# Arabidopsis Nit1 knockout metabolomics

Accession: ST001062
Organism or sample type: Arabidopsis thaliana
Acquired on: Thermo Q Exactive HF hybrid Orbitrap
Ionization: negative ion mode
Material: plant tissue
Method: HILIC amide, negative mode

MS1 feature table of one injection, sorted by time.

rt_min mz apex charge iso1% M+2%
2.88 112.0273 1.7e6 - - -
2.88 213.9162 1.6e6 - - -
2.88 112.0297 8.0e5 - - -
2.88 345.0465 7.8e5 - - -
2.88 337.1295 3.6e5 - - -
2.88 426.0724 3.3e5 - - -
2.89 193.9100 7.0e5 - - -
2.89 217.0349 6.8e5 - - -
2.90 61.7258 8.7e5 - - -
2.92 448.1464 1.1e6 - - -
2.92 241.8917 3.5e5 - - -
2.92 451.1178 9.7e5 - - -
2.93 61.5805 1.3e6 - - -
2.93 62.3978 1.2e6 - - -
2.94 582.1838 3.2e5 - - -
2.97 62.5867 2.1e6 - - -
2.97 100.9324 3.9e5 - - -
2.97 248.8936 3.6e5 - - -
2.99 362.0732 1.4e6 - - -
2.99 200.0196 3.0e5 - - -
3.02 188.9033 9.3e5 - - -
3.02 162.9129 6.2e5 - - -
3.02 164.9373 3.3e5 - - -
3.02 159.8859 3.1e5 - - -
3.03 182.0452 3.0e5 - - -
3.05 116.9274 5.9e5 - - -
3.05 61.3955 2.1e6 - - -
3.06 112.0457 4.5e5 - - -
3.08 199.9013 2.8e5 - - -
3.09 237.1400 2.3e6 - - -
3.09 229.0808 5.2e5 - - -
3.09 115.9195 3.6e5 - - -
3.10 269.9068 2.4e6 - - -
3.11 560.2751 1.5e6 - - -
3.12 103.9190 1.5e6 - - -
3.15 61.5902 3.9e5 - - -
3.15 464.1774 6.7e5 - - -
3.17 265.9121 1.0e6 - - -
3.18 240.0360 1.3e6 - - -
3.19 62.5878 1.5e6 - - -
3.19 242.8995 3.2e5 - - -
3.20 203.0192 1.8e6 - - -
3.20 254.0154 3.4e5 - - -
3.21 175.0241 3.3e6 - - -
3.21 415.0490 9.2e5 - - -
3.22 212.0746 1.2e6 - - -
3.26 100.9324 6.3e5 - - -
3.27 265.9122 8.5e5 - - -
3.27 211.0244 2.8e6 - - -
3.27 103.9190 1.6e6 - - -
3.27 200.0195 9.5e5 - - -
3.27 247.8923 8.0e5 - - -
3.27 162.9128 8.0e5 - - -
3.29 124.9829 2.9e6 - - -
3.30 62.3876 3.3e5 - - -
3.31 334.0108 7.9e5 - - -
3.32 62.5874 2.3e6 - - -
3.32 269.9067 2.2e6 - - -
3.32 61.3954 2.1e6 - - -
3.32 164.9372 6.4e5 - - -
3.34 248.8937 7.1e5 - - -
3.34 63.9921 4.1e5 - - -
3.34 100.9324 3.0e5 - - -
3.35 416.0837 1.1e6 - - -
3.35 62.3989 6.8e5 - - -
3.37 213.9163 2.6e6 - - -
3.37 385.1144 1.7e6 - - -
3.37 345.0466 1.4e6 - - -
3.37 112.0273 9.6e5 - - -
3.37 265.9122 8.4e5 - - -
3.37 408.0420 7.5e5 - - -
3.37 112.0296 6.0e5 - - -
3.38 240.9019 2.3e6 - - -
3.38 103.9190 2.1e6 - - -
3.38 425.0692 3.8e5 - - -
3.40 61.3955 1.8e6 - - -
3.40 451.1179 3.5e5 - - -
3.44 239.9035 1.9e6 - - -
3.44 186.9052 1.4e6 - - -
3.44 182.0452 7.0e5 - - -
3.45 212.0746 6.6e5 - - -
3.46 197.9060 1.0e6 - - -
3.46 450.1855 6.7e5 - - -
3.50 241.8917 3.5e5 - - -
3.51 62.5876 2.3e6 - - -
3.54 62.3991 6.3e5 - - -
3.54 464.1776 6.2e5 - - -
3.55 115.9195 9.7e5 - - -
3.55 61.5903 5.0e5 - - -
3.56 241.9107 4.6e6 - - -
3.56 186.9052 1.6e6 - - -
3.56 282.9023 9.0e5 - - -
3.56 257.8938 7.5e5 - - -
3.56 276.8679 7.0e5 - - -
3.56 397.1466 6.9e5 - - -
3.56 188.9034 3.7e5 - - -
3.57 124.9829 4.1e6 - - -
3.58 247.9475 3.7e6 - - -
3.59 385.0893 4.6e6 - - -
3.59 269.9067 2.5e6 - - -
3.59 103.9190 2.1e6 - - -
3.59 162.9129 1.1e6 - - -
3.59 116.9274 1.1e6 - - -
3.59 149.9122 8.5e5 - - -
3.59 193.9100 7.6e5 - - -
3.60 61.3949 2.4e6 - - -
3.61 303.8870 3.2e6 - - -
3.61 265.9122 1.1e6 - - -
3.61 247.8923 8.6e5 - - -
3.61 199.9014 3.7e5 - - -
3.61 416.0838 2.9e5 - - -
3.61 386.0929 7.3e5 - - -
3.63 241.8918 4.4e5 - - -
3.64 197.9059 1.2e6 - - -
3.64 265.9123 1.2e6 - - -
3.64 364.8433 6.1e5 - - -
3.67 182.0452 4.5e6 - - -
3.67 203.9968 4.5e6 - - -
3.67 291.0896 4.4e6 - - -
3.67 238.0720 3.9e6 - - -
3.67 265.8957 3.1e6 - - -
3.67 252.0879 1.7e6 - - -
3.67 289.0204 1.3e6 - - -
3.67 256.0465 1.0e6 - - -
3.67 175.0242 8.4e5 - - -
3.67 309.1017 3.6e6 - - -
3.67 281.0704 2.9e6 - - -
3.67 305.0703 2.8e6 - - -
3.67 297.1378 1.2e6 - - -
3.67 741.4722 6.6e5 - - -
3.68 221.0453 1.1e6 - - -
3.68 743.4874 6.5e5 - - -
3.68 273.0844 5.7e5 - - -
3.69 91.0024 1.8e6 - - -
3.69 115.0025 1.5e6 - - -
3.69 100.9324 1.5e6 - - -
3.69 263.0159 1.1e6 - - -
3.69 200.0195 6.5e5 - - -
3.69 248.9218 5.8e5 - - -
3.69 451.2021 4.3e5 - - -
3.69 300.0202 3.3e5 - - -
3.69 182.9259 3.1e5 - - -
3.69 214.8796 2.6e6 - - -
3.69 433.2087 1.1e6 1 27 -
3.69 134.8936 1.1e6 - - -
3.69 222.8296 9.4e5 - - -
3.69 224.8267 9.2e5 - - -
3.69 216.8765 8.2e5 - - -
3.69 416.0839 8.1e5 - - -
3.69 319.9962 6.7e5 - - -
3.69 142.9975 5.7e5 - - -
3.69 636.1335 3.9e5 1 21 -
3.69 136.8906 3.6e5 - - -
3.69 105.0181 3.5e5 - - -
3.69 133.0132 3.5e5 - - -
3.69 449.1134 3.3e5 - - -
3.69 224.8686 3.2e5 - - -
3.69 133.0656 3.1e5 - - -
3.69 287.0411 3.1e5 - - -
3.69 125.8720 2.8e5 - - -
3.70 168.8862 4.1e5 - - -
3.71 115.0025 1.5e6 1 5 -
3.73 91.0024 1.8e6 - - -
3.73 106.9796 5.9e5 - - -
3.73 304.0223 5.1e5 - - -
3.73 399.0936 3.7e5 1 25 -
3.74 280.0464 1.7e6 1 17 -
3.74 152.0344 4.2e5 - - -
3.76 99.0075 5.8e5 - - -
3.77 197.8074 3.4e6 - - -
3.77 100.0028 3.0e6 - - -
3.77 195.8103 2.8e6 1 2 -
3.77 192.0330 1.7e6 1 8 -
3.77 146.9650 1.4e6 - - -
3.77 129.0376 8.0e5 - - -
3.77 144.9225 5.3e5 - - -
3.77 439.0963 3.4e5 1 19 -
3.78 91.0024 1.7e6 1 3 -
3.78 100.9324 1.6e6 - - -
3.78 344.0989 1.1e6 - - -
3.78 142.9976 1.0e6 1 8 -
3.78 385.1143 7.1e5 1 22 -
3.78 108.9754 5.7e5 - - -
3.78 605.2395 5.5e5 1 27 -
3.78 405.1407 4.7e5 1 15 -
3.78 364.9886 3.0e5 - - -
3.78 349.0147 3.0e5 - - -
3.78 422.1310 3.0e5 1 12 -
3.79 128.0091 1.4e6 - - -
3.79 99.0075 5.4e5 - - -
3.79 209.0663 3.6e5 - - -
3.82 91.0024 1.8e6 - - -
3.84 100.0028 2.4e6 - - -
3.84 207.9319 7.3e5 - - -
3.84 252.9249 5.6e5 - - -
3.84 236.9508 5.2e5 - - -
3.84 495.1547 4.1e5 - - -
3.84 493.1755 3.0e6 1 24 3
3.84 142.9976 1.2e6 - - -
3.84 191.9578 6.4e5 - - -
3.84 99.0075 6.3e5 - - -
3.84 299.0081 3.5e5 - - -
3.84 447.1876 2.9e5 - - -
3.87 509.1702 4.3e5 - - -
3.88 100.9324 1.5e6 - - -
3.89 89.0232 4.5e6 - - -
3.89 431.1925 4.4e6 1 21 -
3.89 91.0024 1.8e6 - - -
3.89 421.1639 1.0e6 1 26 31
3.89 115.0026 9.1e5 - - -
3.89 73.0282 6.9e5 - - -
3.89 129.0375 6.4e5 - - -
3.89 309.1194 4.0e5 1 14 -
3.89 122.0236 3.8e5 - - -
3.89 111.0076 3.7e5 - - -
3.89 201.8016 3.4e5 - - -
3.90 100.0028 2.6e6 - - -
3.90 199.8045 1.7e6 - - -
3.90 146.9650 1.5e6 - - -
3.90 397.1466 4.4e5 - - -
3.91 99.0075 1.5e6 - - -
3.94 91.0024 1.7e6 - - -
3.94 117.0129 3.8e5 - - -
3.96 153.8676 3.4e5 - - -
3.97 73.0282 4.1e6 1 4 -
3.97 99.0075 2.5e6 1 4 -
3.97 309.0466 3.1e5 - - -
3.97 131.0339 3.0e5 - - -
3.98 201.9964 3.0e5 - - -
3.99 277.8610 7.9e5 - - -
3.99 253.0929 4.5e6 1 10 2
3.99 146.9650 1.7e6 - - -
3.99 377.1093 1.5e6 1 17 4
3.99 142.9976 8.5e5 - - -
3.99 394.0993 7.0e5 1 17 -
3.99 279.8580 6.9e5 1 5 32
3.99 464.1776 5.7e5 1 23 -
3.99 101.0232 5.6e5 - - -
3.99 189.0762 4.8e5 1 7 -
3.99 173.0448 4.6e5 - - -
3.99 216.9441 4.3e5 - - -
3.99 217.9705 3.3e5 - - -
3.99 113.0233 3.1e5 - - -
3.99 367.0802 3.0e5 1 13 34
3.99 273.0021 2.7e5 - - -
4.00 72.9918 4.4e6 - - -
4.00 100.0028 2.7e6 - - -
4.00 149.0446 5.0e5 - - -
4.00 243.0639 3.9e5 - - -
4.01 240.0360 4.8e5 1 8 -
4.02 167.0454 1.2e6 - - -
4.02 213.0168 4.2e5 - - -
4.03 73.0282 2.3e6 - - -
4.03 148.0605 3.2e5 - - -
4.03 99.0076 1.8e6 - - -
4.03 100.9324 1.6e6 - - -
4.05 72.9918 3.9e6 - - -
4.05 226.1082 2.8e6 - - -
4.05 171.0291 5.9e5 1 8 -
4.05 135.0652 5.9e5 - - -
4.05 175.0604 4.3e5 - - -
4.05 171.0422 3.9e5 - - -
4.05 119.9458 2.9e5 - - -
4.06 181.0711 3.6e6 1 8 -
4.06 115.9196 3.7e5 - - -
4.06 257.8192 3.7e5 - - -
4.07 187.8604 1.7e6 1 3 65
4.07 231.9315 6.0e5 - - -
4.08 115.0025 8.6e5 1 7 -
4.08 111.0076 4.2e5 - - -
4.08 227.1116 3.0e5 - - -
4.09 337.0699 4.4e5 1 16 -
4.10 255.8222 3.6e5 - - -
4.11 347.0986 2.1e6 - - -
4.11 322.0934 2.1e6 1 18 2
4.12 241.8989 1.9e6 - - -
4.12 146.9650 1.6e6 - - -
4.12 404.1202 1.3e6 1 19 -
4.12 385.0894 8.8e5 - - -
4.12 364.0890 8.2e5 1 16 -
4.12 350.0369 7.9e5 1 15 -
4.12 450.1622 6.8e5 1 18 -
4.12 335.0733 4.8e5 1 12 -
4.12 63.9913 3.4e5 - - -
4.13 177.0397 1.3e6 - - -
4.14 111.0076 6.6e5 - - -
4.15 387.1664 2.0e6 1 19 4
4.15 147.0653 1.9e6 - - -
4.15 132.8670 1.1e6 - - -
4.15 115.0025 8.5e5 - - -
4.15 377.1003 8.3e5 1 20 29
4.15 348.1022 3.5e5 - - -
4.16 133.0495 1.0e6 1 7 -
4.16 417.1407 9.8e5 - - -
4.16 424.1467 6.8e5 - - -
4.16 103.0025 5.8e5 - - -
4.17 186.1129 4.4e5 - - -
4.19 100.0028 2.6e6 - - -
4.19 253.0389 3.3e5 1 16 -
4.19 83.0126 6.9e5 - - -
4.22 189.0762 3.3e5 - - -
4.22 71.0125 4.2e6 - - -
4.22 287.0411 2.9e6 1 12 3
4.22 100.0028 2.8e6 - - -
4.22 292.0312 2.3e6 - - -
4.22 72.9918 2.1e6 - - -
4.22 132.8667 1.6e6 - - -
4.22 115.0025 1.4e6 - - -
4.22 101.0232 1.2e6 - - -
4.22 134.8640 1.1e6 - - -
4.22 160.8411 9.5e5 - - -
4.22 351.8615 8.2e5 1 7 96
4.22 140.9852 7.7e5 - - -
4.22 243.0509 7.2e5 1 14 -
4.22 87.0074 6.4e5 - - -
4.22 281.0516 3.7e5 - - -
4.22 317.8816 3.4e5 - - -
4.22 263.0594 3.3e5 - - -
4.22 323.0178 3.2e5 - - -
4.22 164.8353 2.8e5 - - -
4.23 71.0125 3.7e6 - - -
4.25 172.9978 3.1e5 - - -
4.25 100.0109 1.1e6 - - -
4.26 223.0457 1.7e6 1 8 -
4.26 173.0161 4.8e5 - - -
4.26 136.8621 4.7e5 - - -
4.26 227.0065 4.4e5 - - -
4.26 217.0714 3.2e5 - - -
4.26 309.0464 2.9e5 - - -
4.26 213.0167 2.8e5 - - -
4.27 101.0232 1.5e6 1 3 -
4.27 351.0572 3.1e5 - - -
4.28 159.0290 9.4e5 - - -
4.28 469.0812 3.0e5 - - -
4.29 146.0166 3.1e5 - - -
4.29 421.1278 2.8e5 - - -
4.30 361.1508 2.1e6 1 21 -
4.30 390.0367 5.6e5 - - -
4.30 384.0504 4.3e5 - - -
4.30 373.0223 2.8e5 - - -
4.30 553.1781 2.8e5 - - -
4.30 418.1356 1.7e6 1 20 -
4.30 115.0025 1.5e6 - - -
4.30 124.9869 9.9e5 - - -
4.30 182.9694 3.6e5 - - -
4.30 400.9450 3.6e5 - - -
4.30 94.9796 3.3e5 - - -
4.30 68.9969 2.8e5 - - -
4.31 175.0240 4.7e6 1 9 -
4.31 183.9993 4.0e6 - - -
4.31 83.0126 2.9e6 - - -
4.31 208.9854 2.2e6 - - -
4.31 101.0232 1.9e6 - - -
4.31 391.0328 1.8e6 1 15 -
4.31 228.0511 1.1e6 1 24 -
4.31 87.0075 9.8e5 - - -
4.31 140.0091 9.6e5 - - -
4.31 73.0282 9.4e5 - - -
4.31 162.8382 8.0e5 - - -
4.31 287.0045 7.5e5 - - -
4.31 315.8846 7.4e5 - - -
4.31 315.0031 7.2e5 - - -
4.31 210.9825 7.1e5 - - -
4.31 63.5035 6.9e5 - - -
4.31 321.0999 6.1e5 - - -
4.31 127.0026 5.9e5 - - -
4.31 313.0237 3.9e5 - - -
4.31 63.5045 3.7e5 - - -
4.31 272.0779 3.5e5 - - -
4.31 305.1145 3.3e5 - - -
4.32 383.0470 3.3e6 - - -
4.32 147.0289 1.8e6 1 5 -
4.32 78.9175 1.7e6 - - -
4.32 248.0235 1.5e6 - - -
4.32 339.0933 8.8e5 - - -
4.32 259.1189 7.8e5 - - -
4.32 275.0412 7.3e5 - - -
4.32 120.9953 6.3e5 - - -
4.32 325.0778 4.3e5 - - -
4.32 86.7562 4.1e5 - - -
4.32 377.0536 3.9e5 - - -
4.32 88.9868 3.8e5 - - -
4.32 317.8817 3.8e5 - - -
4.32 67.0176 3.5e5 - - -
4.32 130.9975 3.1e5 - - -
4.32 317.1146 2.9e5 - - -
4.32 60.9918 2.8e5 - - -
4.33 465.1131 3.2e5 - - -
4.33 154.9976 3.0e5 - - -
4.34 143.0338 7.1e5 - - -
4.34 176.8166 6.3e5 - - -
4.35 172.9680 5.0e5 - - -
4.36 80.9155 4.6e6 - - -
4.36 78.9175 4.0e6 - - -
4.36 101.0232 1.5e6 - - -
4.36 178.8145 1.1e6 - - -
4.36 206.7887 7.0e5 - - -
4.36 180.8122 5.4e5 - - -
4.36 815.5004 5.1e5 1 49 -
4.36 68.2356 4.1e5 - - -
